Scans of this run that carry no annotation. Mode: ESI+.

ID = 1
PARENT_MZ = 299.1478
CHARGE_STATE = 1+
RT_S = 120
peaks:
86.097,49.1
95.050,53.9
99.045,66.4
109.065,54.5
123.081,40.6
155.072,33.4
181.086,39.2
183.077,39.4
281.142,36.8
299.151,100.0

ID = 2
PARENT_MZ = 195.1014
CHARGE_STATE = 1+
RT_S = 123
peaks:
95.050,65.8
99.044,52.3
107.086,56.3
109.065,59.1
135.080,100.0
137.096,76.8
149.096,52.2
151.075,56.2
179.070,50.4
195.104,89.4

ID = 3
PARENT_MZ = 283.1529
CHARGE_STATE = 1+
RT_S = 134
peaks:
95.050,13.3
99.044,22.3
109.065,11.9
123.081,11.1
125.060,11.8
189.091,12.8
231.101,10.4
247.133,15.2
265.142,27.7
283.152,100.0

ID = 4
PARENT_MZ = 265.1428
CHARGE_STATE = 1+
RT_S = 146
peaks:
85.065,14.7
93.070,19.1
99.044,74.0
101.060,14.6
109.065,16.5
117.055,17.9
121.101,18.6
149.023,100.0
249.112,28.0
265.141,87.3

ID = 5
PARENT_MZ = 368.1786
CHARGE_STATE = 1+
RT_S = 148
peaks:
99.044,2.7
109.065,2.7
148.050,6.4
149.023,3.3
218.129,43.8
219.132,6.8
236.139,100.0
237.142,16.4
351.215,3.8
368.175,2.3

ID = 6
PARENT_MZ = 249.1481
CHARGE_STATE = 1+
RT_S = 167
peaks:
85.029,57.9
95.050,33.5
99.044,26.0
109.066,23.8
149.023,100.0
189.127,27.3
191.106,26.6
225.054,24.1
231.138,25.0
249.151,62.5

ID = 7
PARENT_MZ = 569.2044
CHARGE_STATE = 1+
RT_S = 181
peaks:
181.049,6.6
184.073,12.1
185.079,4.2
185.115,18.3
189.016,9.6
259.057,4.7
333.094,11.0
333.130,100.0
334.097,2.3
334.134,21.2

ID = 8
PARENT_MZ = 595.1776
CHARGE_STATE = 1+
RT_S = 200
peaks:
147.044,2.9
167.068,29.5
168.071,2.2
184.073,2.1
303.084,8.1
315.084,100.0
316.087,18.6
317.063,5.2

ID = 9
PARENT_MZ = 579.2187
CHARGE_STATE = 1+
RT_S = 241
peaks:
109.101,4.2
125.096,2.4
127.112,5.4
149.023,3.2
167.104,36.9
168.108,3.4
189.016,10.4
287.089,6.1
315.120,100.0
316.123,20.1

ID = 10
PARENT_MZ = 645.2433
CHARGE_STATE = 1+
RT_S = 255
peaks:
167.104,6.4
169.120,6.3
189.016,19.3
315.120,51.8
316.123,8.5
317.136,100.0
318.139,16.5
351.097,41.5
352.100,7.9
353.094,8.8

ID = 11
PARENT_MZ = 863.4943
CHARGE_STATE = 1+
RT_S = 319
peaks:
127.112,6.9
149.023,12.2
167.104,7.9
189.016,6.3
315.120,14.5
317.135,16.1
441.225,13.2
443.241,100.0
444.244,17.3
445.255,11.1

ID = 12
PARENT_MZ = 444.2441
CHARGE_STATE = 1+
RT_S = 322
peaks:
127.112,15.4
149.023,16.4
167.104,10.0
169.120,16.1
189.016,29.8
315.120,14.5
316.124,8.4
317.136,100.0
318.139,40.6
444.244,94.1

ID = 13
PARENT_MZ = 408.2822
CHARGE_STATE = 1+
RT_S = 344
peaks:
89.060,2.1
109.101,2.9
111.117,2.1
127.112,14.0
149.023,100.0
150.027,19.8
151.028,2.9
167.034,10.9
168.037,2.1

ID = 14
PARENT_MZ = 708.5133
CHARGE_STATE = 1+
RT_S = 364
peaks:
383.141,28.0
439.203,54.3
495.265,100.0
496.269,39.9
551.328,50.0
552.331,24.5
607.391,53.5
608.394,29.8
663.453,42.1
664.457,30.3

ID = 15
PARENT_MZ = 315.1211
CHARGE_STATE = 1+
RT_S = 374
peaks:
105.034,18.1
149.060,100.0
150.063,10.3
167.104,11.4
189.016,9.9
315.120,18.3

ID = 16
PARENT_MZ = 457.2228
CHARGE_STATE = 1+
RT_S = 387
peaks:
109.103,28.6
111.118,8.4
113.061,8.2
127.112,38.2
149.023,42.5
167.106,9.9
331.120,23.6
332.122,9.5
347.183,7.1
457.222,100.0

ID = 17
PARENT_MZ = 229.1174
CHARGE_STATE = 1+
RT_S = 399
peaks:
106.042,19.6
110.072,16.1
147.069,54.5
147.081,15.5
148.089,22.8
149.084,19.5
187.101,46.7
188.094,17.1
188.109,100.0
189.114,25.0

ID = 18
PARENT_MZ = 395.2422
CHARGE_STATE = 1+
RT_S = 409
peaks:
83.087,6.7
112.088,9.3
113.061,8.8
127.113,8.0
149.026,45.3
150.029,6.3
349.234,49.3
350.241,7.4
352.165,6.0
395.241,100.0

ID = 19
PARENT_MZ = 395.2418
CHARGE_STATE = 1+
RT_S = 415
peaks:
90.067,5.3
110.072,3.9
127.113,6.3
149.025,17.9
206.120,8.0
303.232,11.1
349.196,6.7
349.234,44.8
350.241,7.8
395.240,100.0

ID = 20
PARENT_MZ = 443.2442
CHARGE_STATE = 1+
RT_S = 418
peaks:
89.061,6.4
107.968,6.3
127.113,13.3
149.025,7.5
167.106,7.7
189.018,18.5
315.124,14.3
317.106,4.9
317.141,17.1
443.241,100.0

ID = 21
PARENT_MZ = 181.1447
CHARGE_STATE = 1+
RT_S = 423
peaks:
112.089,38.2
113.966,100.0
116.974,31.4
123.094,30.6
131.976,45.9
138.105,36.7
139.062,43.2
139.100,31.7
164.121,35.4
181.148,54.0

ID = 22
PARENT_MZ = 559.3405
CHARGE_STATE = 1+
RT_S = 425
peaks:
95.050,5.1
127.023,5.6
128.925,7.7
204.954,8.4
222.965,68.7
278.999,5.3
279.027,100.0
280.030,14.5
281.028,8.1
335.089,15.7

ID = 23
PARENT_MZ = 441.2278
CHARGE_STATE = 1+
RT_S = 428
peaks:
90.978,16.4
149.025,18.0
167.104,35.5
189.017,10.3
315.087,10.8
315.119,62.6
317.139,7.5
327.234,21.9
373.238,19.9
441.230,100.0

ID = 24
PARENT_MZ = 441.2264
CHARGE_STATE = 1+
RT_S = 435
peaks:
90.978,27.9
127.113,12.6
167.107,43.8
189.019,22.0
315.089,16.3
315.120,70.1
327.227,45.0
328.234,11.2
373.240,31.6
441.229,100.0

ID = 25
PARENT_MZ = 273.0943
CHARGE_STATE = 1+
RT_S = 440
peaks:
124.088,4.2
148.089,6.8
150.105,11.2
163.100,5.6
165.008,10.8
167.008,3.3
174.009,12.7
201.167,5.5
233.079,6.1
273.094,100.0

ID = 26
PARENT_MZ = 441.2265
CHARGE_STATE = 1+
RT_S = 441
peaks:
90.978,26.7
167.106,30.3
189.017,10.2
315.087,11.9
315.120,66.0
317.139,19.0
327.226,65.2
328.236,9.7
373.233,48.0
441.230,100.0

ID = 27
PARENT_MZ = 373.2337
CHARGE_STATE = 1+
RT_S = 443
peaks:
80.949,6.6
82.912,3.0
90.977,80.0
111.947,3.1
182.099,3.4
327.193,5.8
327.227,100.0
328.236,20.0

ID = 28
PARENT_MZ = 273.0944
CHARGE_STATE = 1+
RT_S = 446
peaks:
110.072,2.8
112.088,2.6
148.088,2.7
150.105,9.7
165.010,6.0
167.008,2.4
174.011,6.3
216.126,2.7
233.078,2.8
273.094,100.0

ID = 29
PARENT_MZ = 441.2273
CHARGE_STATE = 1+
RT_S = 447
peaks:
90.978,50.3
127.112,9.8
149.025,13.8
167.106,37.9
189.018,24.2
315.120,58.4
317.139,11.6
327.227,80.5
373.233,50.8
441.230,100.0

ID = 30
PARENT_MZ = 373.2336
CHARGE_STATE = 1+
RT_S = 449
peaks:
80.033,2.3
90.977,68.6
149.024,4.2
155.820,3.1
243.269,3.3
327.193,4.3
327.227,100.0
328.236,25.7
373.238,20.8

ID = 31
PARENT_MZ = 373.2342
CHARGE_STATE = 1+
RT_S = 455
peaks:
80.949,3.1
85.077,2.8
90.977,56.8
206.242,3.1
209.977,3.2
327.193,5.6
327.227,100.0
328.229,24.9
358.244,3.0
373.239,22.5

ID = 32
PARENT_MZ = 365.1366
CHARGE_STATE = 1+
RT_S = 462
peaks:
81.071,3.2
90.978,3.2
100.859,3.3
110.073,2.8
149.025,3.5
163.000,5.2
184.891,5.6
226.951,2.9
287.849,2.9
365.136,100.0

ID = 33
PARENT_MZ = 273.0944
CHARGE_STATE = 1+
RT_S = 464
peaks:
80.949,25.3
106.087,2.6
124.088,4.6
148.088,4.1
150.102,8.4
165.010,5.5
174.011,5.0
230.144,6.5
233.076,8.9
273.094,100.0

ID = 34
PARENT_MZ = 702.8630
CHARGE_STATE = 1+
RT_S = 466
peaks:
90.977,40.2
158.964,50.3
226.951,100.0
227.955,4.0
294.939,6.6
362.926,20.0
430.913,5.8

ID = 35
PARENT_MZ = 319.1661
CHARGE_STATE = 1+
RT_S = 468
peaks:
90.978,2.7
149.072,1.0
184.889,35.7
213.117,2.3
234.862,1.5
252.876,4.8
256.847,1.1
274.855,6.2
278.145,1.9
319.166,100.0

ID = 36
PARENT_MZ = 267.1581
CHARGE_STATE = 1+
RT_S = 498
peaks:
99.045,11.2
192.913,6.4
209.120,12.2
216.891,48.9
220.909,13.5
234.902,31.0
244.886,100.0
245.890,16.3
249.151,6.5
267.161,50.1

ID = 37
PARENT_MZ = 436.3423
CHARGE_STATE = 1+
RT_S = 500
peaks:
109.103,4.6
127.105,3.6
127.113,18.8
145.092,3.2
149.023,100.0
150.028,5.1
167.037,17.6
222.070,3.3
339.052,3.3
422.824,3.7

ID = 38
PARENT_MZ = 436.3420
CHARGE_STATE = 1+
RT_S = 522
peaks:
103.110,3.1
109.899,2.8
117.899,2.9
127.113,16.6
139.836,3.1
149.023,100.0
150.028,6.5
167.036,12.9
410.791,3.8

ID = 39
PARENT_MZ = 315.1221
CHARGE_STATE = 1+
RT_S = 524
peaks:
105.035,19.3
149.060,100.0
150.063,13.0

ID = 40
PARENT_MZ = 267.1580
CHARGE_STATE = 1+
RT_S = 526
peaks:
99.045,10.3
136.063,8.9
167.109,8.9
197.015,9.5
209.120,25.6
216.890,66.0
220.908,10.7
234.906,23.7
244.885,100.0
267.156,80.4

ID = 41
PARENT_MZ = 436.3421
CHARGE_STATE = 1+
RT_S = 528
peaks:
75.920,2.8
109.103,3.7
127.113,16.2
149.023,100.0
150.028,5.2
167.036,16.7
189.236,3.1
305.680,3.5
306.122,3.5

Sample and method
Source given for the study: Bike
MS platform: Q Exactive
Study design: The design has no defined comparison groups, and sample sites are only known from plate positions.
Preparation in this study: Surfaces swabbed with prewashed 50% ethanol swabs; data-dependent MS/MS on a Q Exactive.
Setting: bike and helmet surfaces
Material: swab of bike, helmet or lock surface
Extract: 50% ethanol swab
Title: Wide MS Course Human Habitat Group 1
MassIVE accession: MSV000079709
